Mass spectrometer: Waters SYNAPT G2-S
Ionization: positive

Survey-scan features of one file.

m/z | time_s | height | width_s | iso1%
745.591 | 608 | 7.6e2 | 12 | -
523.358 | 608 | 6.4e2 | 28 | -
350.255 | 608 | 6.3e2 | 69 | -
771.609 | 608 | 5.4e2 | 48 | -
293.172 | 608 | 5.1e2 | 97 | -
164.107 | 608 | 3.5e2 | 112 | -
240.002 | 608 | 3.5e2 | 48 | -
134.097 | 608 | 3.5e2 | 65 | -
153.113 | 608 | 3.2e2 | 80 | -
377.179 | 608 | 2.9e2 | 20 | -
291.156 | 608 | 2.5e2 | 28 | -
171.100 | 611 | 1.5e3 | 249 | -
252.876 | 611 | 1.0e3 | 90 | -
162.103 | 611 | 8.4e2 | 60 | -
229.104 | 611 | 4.2e2 | 65 | -
329.157 | 611 | 3.6e2 | 28 | -
304.299 | 616 | 5.5e2 | 90 | -
339.286 | 616 | 5.3e2 | 33 | -
388.849 | 616 | 4.6e2 | 93 | -
347.130 | 616 | 4.3e2 | 121 | -
182.191 | 616 | 4.3e2 | 76 | -
663.449 | 616 | 3.7e2 | 35 | -
166.109 | 616 | 2.9e2 | 64 | -
308.208 | 616 | 2.6e2 | 40 | -
471.363 | 619 | 1.8e3 | 25 | -
495.338 | 619 | 1.7e3 | 12 | -
284.294 | 619 | 1.1e3 | 28 | -
761.567 | 619 | 1.0e3 | 40 | -
427.339 | 619 | 1.0e3 | 17 | -
383.314 | 619 | 7.5e2 | 36 | -
566.885 | 619 | 6.4e2 | 60 | -
352.810 | 619 | 6.2e2 | 53 | -
247.166 | 619 | 6.2e2 | 73 | -
289.151 | 619 | 5.3e2 | 28 | -
441.317 | 619 | 4.4e2 | 25 | -
787.580 | 619 | 3.8e2 | 104 | -
556.771 | 619 | 3.1e2 | 77 | -
189.053 | 619 | 2.6e2 | 28 | -
257.136 | 624 | 1.6e3 | 237 | -
164.119 | 624 | 6.4e2 | 185 | -
750.783 | 624 | 5.5e2 | 20 | -
287.147 | 624 | 4.6e2 | 106 | -
179.118 | 624 | 4.2e2 | 84 | -
152.106 | 624 | 4.1e2 | 43 | -
427.208 | 624 | 3.0e2 | 20 | -
272.155 | 624 | 2.9e2 | 33 | -
100.076 | 624 | 2.8e2 | 73 | -
207.098 | 624 | 2.8e2 | 36 | -
122.071 | 624 | 2.4e2 | 48 | -
156.081 | 624 | 2.0e2 | 25 | -
349.272 | 628 | 8.4e2 | 12 | -
139.123 | 628 | 5.6e2 | 228 | -
216.128 | 628 | 5.5e2 | 185 | -
610.188 | 628 | 5.1e2 | 48 | -
333.148 | 628 | 4.1e2 | 40 | -
241.178 | 628 | 4.0e2 | 33 | -
130.160 | 628 | 3.4e2 | 97 | -
376.217 | 628 | 3.2e2 | 84 | -
165.103 | 628 | 3.1e2 | 93 | -
128.955 | 628 | 2.7e2 | 60 | -
191.118 | 628 | 2.6e2 | 52 | -
243.120 | 631 | 1.1e3 | 237 | -
187.095 | 631 | 7.8e2 | 73 | -
598.834 | 631 | 6.6e2 | 56 | -
360.362 | 631 | 5.6e2 | 88 | -
177.114 | 631 | 4.9e2 | 192 | -
702.859 | 631 | 4.9e2 | 93 | -
377.120 | 631 | 4.8e2 | 93 | -
402.357 | 631 | 4.2e2 | 120 | -
135.092 | 631 | 4.1e2 | 228 | -
152.082 | 631 | 3.3e2 | 137 | -
593.343 | 631 | 3.1e2 | 28 | -
745.588 | 631 | 3.0e2 | 40 | -
273.094 | 636 | 2.0e3 | 245 | -
213.110 | 636 | 1.4e3 | 237 | -
708.803 | 636 | 4.4e2 | 104 | -
577.244 | 636 | 3.9e2 | 25 | -
789.597 | 636 | 3.5e2 | 25 | -
705.508 | 639 | 1.6e3 | 32 | -
331.208 | 639 | 1.0e3 | 225 | -
677.474 | 639 | 6.7e2 | 36 | -
259.115 | 639 | 5.7e2 | 168 | -
153.102 | 639 | 4.5e2 | 20 | -
384.841 | 639 | 4.1e2 | 36 | -
333.153 | 639 | 3.6e2 | 61 | -
258.279 | 644 | 7.4e2 | 189 | -
608.785 | 644 | 4.2e2 | 51 | -
614.810 | 644 | 3.9e2 | 144 | -
818.775 | 644 | 3.2e2 | 33 | -
228.232 | 644 | 2.7e2 | 36 | -
140.071 | 644 | 2.3e2 | 28 | -
464.858 | 644 | 2.3e2 | 53 | -
135.003 | 647 | 6.5e2 | 97 | -
370.868 | 647 | 4.8e2 | 56 | -
304.301 | 647 | 4.0e2 | 25 | -
259.152 | 647 | 3.3e2 | 53 | -
235.133 | 647 | 3.0e2 | 28 | -
637.248 | 647 | 2.5e2 | 28 | -
266.172 | 647 | 2.4e2 | 35 | -
676.770 | 647 | 2.4e2 | 20 | -
766.762 | 647 | 1.8e2 | 28 | -
125.071 | 652 | 7.3e2 | 44 | -
136.088 | 652 | 4.9e2 | 64 | -
262.181 | 652 | 4.3e2 | 48 | -
698.770 | 652 | 3.3e2 | 28 | -
136.076 | 652 | 3.0e2 | 28 | -
488.784 | 652 | 2.8e2 | 41 | -
315.177 | 656 | 9.6e2 | 113 | -
137.108 | 656 | 9.4e2 | 228 | -
421.146 | 656 | 4.4e2 | 113 | -
284.331 | 656 | 3.2e2 | 56 | -
362.149 | 656 | 2.1e2 | 28 | -
230.248 | 659 | 1.3e3 | 189 | -
174.128 | 659 | 1.2e3 | 232 | -
207.112 | 659 | 6.2e2 | 36 | -
136.022 | 659 | 5.8e2 | 232 | -
245.136 | 659 | 5.3e2 | 60 | -
201.111 | 659 | 5.2e2 | 118 | -
190.134 | 659 | 4.5e2 | 145 | -
588.807 | 659 | 2.8e2 | 20 | -
447.896 | 659 | 2.7e2 | 23 | -
123.092 | 664 | 1.6e3 | 205 | -
147.092 | 664 | 4.0e2 | 232 | -
133.077 | 664 | 3.4e2 | 217 | -
152.107 | 664 | 3.2e2 | 56 | -
229.102 | 664 | 3.0e2 | 43 | -
144.102 | 664 | 2.9e2 | 69 | -
354.895 | 664 | 2.8e2 | 40 | -
489.193 | 664 | 2.7e2 | 49 | -
375.213 | 667 | 1.3e3 | 237 | -
509.321 | 667 | 1.3e3 | 25 | -
178.134 | 667 | 4.0e2 | 225 | -
151.087 | 667 | 3.7e2 | 28 | -
333.335 | 667 | 3.4e2 | 185 | -
257.098 | 667 | 2.8e2 | 41 | -
465.170 | 667 | 2.8e2 | 61 | -
138.091 | 667 | 2.6e2 | 20 | -
224.030 | 672 | 1.1e3 | 133 | -
152.118 | 672 | 6.5e2 | 133 | -
268.853 | 672 | 4.1e2 | 28 | -
838.831 | 672 | 3.8e2 | 91 | -
172.097 | 672 | 3.4e2 | 23 | -
317.137 | 672 | 3.2e2 | 40 | -
396.874 | 672 | 2.9e2 | 20 | -
398.242 | 672 | 2.8e2 | 36 | -
304.299 | 676 | 6.6e2 | 40 | -
383.125 | 676 | 5.2e2 | 25 | -
410.848 | 676 | 4.8e2 | 101 | -
359.204 | 676 | 3.7e2 | 144 | -
262.114 | 676 | 3.4e2 | 28 | -
264.844 | 676 | 3.2e2 | 60 | -
685.202 | 676 | 3.2e2 | 48 | -
188.118 | 676 | 2.3e2 | 31 | -
367.153 | 680 | 9.3e2 | 28 | -
150.103 | 680 | 6.9e2 | 238 | -
157.084 | 680 | 5.1e2 | 155 | -
572.831 | 680 | 3.8e2 | 121 | -
318.123 | 680 | 3.8e2 | 112 | -
642.816 | 680 | 2.8e2 | 104 | -
155.154 | 680 | 2.6e2 | 64 | -
493.223 | 680 | 1.9e2 | 40 | -
361.146 | 684 | 1.5e3 | 245 | -
514.873 | 684 | 9.5e2 | 145 | -
274.171 | 684 | 5.1e2 | 144 | -
181.095 | 684 | 3.9e2 | 220 | -
691.498 | 684 | 3.2e2 | 76 | -
361.243 | 684 | 3.1e2 | 36 | -
172.112 | 684 | 2.9e2 | 88 | -
307.187 | 684 | 2.8e2 | 43 | -
231.098 | 684 | 2.5e2 | 43 | -
352.812 | 684 | 2.2e2 | 44 | -
611.420 | 687 | 1.3e3 | 23 | -
381.110 | 687 | 6.7e2 | 157 | -
609.447 | 687 | 6.6e2 | 20 | -
367.147 | 687 | 5.1e2 | 25 | -
691.484 | 687 | 3.0e2 | 23 | -
180.082 | 687 | 2.4e2 | 53 | -
260.898 | 692 | 4.3e2 | 109 | -
221.075 | 692 | 3.7e2 | 59 | -
353.209 | 692 | 3.0e2 | 71 | -
409.270 | 692 | 2.7e2 | 28 | -
191.118 | 692 | 2.0e2 | 40 | -
179.064 | 695 | 1.3e3 | 249 | -
572.835 | 695 | 4.7e2 | 56 | -
333.150 | 695 | 4.6e2 | 132 | -
845.694 | 695 | 4.4e2 | 144 | -
546.821 | 695 | 4.0e2 | 89 | -
124.076 | 695 | 3.6e2 | 43 | -
195.123 | 695 | 3.4e2 | 72 | -
369.295 | 695 | 3.2e2 | 21 | -
258.139 | 695 | 3.1e2 | 48 | -
338.107 | 695 | 2.9e2 | 36 | -
391.156 | 695 | 2.5e2 | 33 | -
245.135 | 700 | 5.5e2 | 28 | -
329.160 | 700 | 3.4e2 | 28 | -
766.761 | 700 | 3.2e2 | 36 | -
733.536 | 700 | 3.0e2 | 61 | -
166.109 | 700 | 3.0e2 | 28 | -
317.048 | 700 | 1.5e2 | 28 | -
138.103 | 704 | 1.3e3 | 196 | -
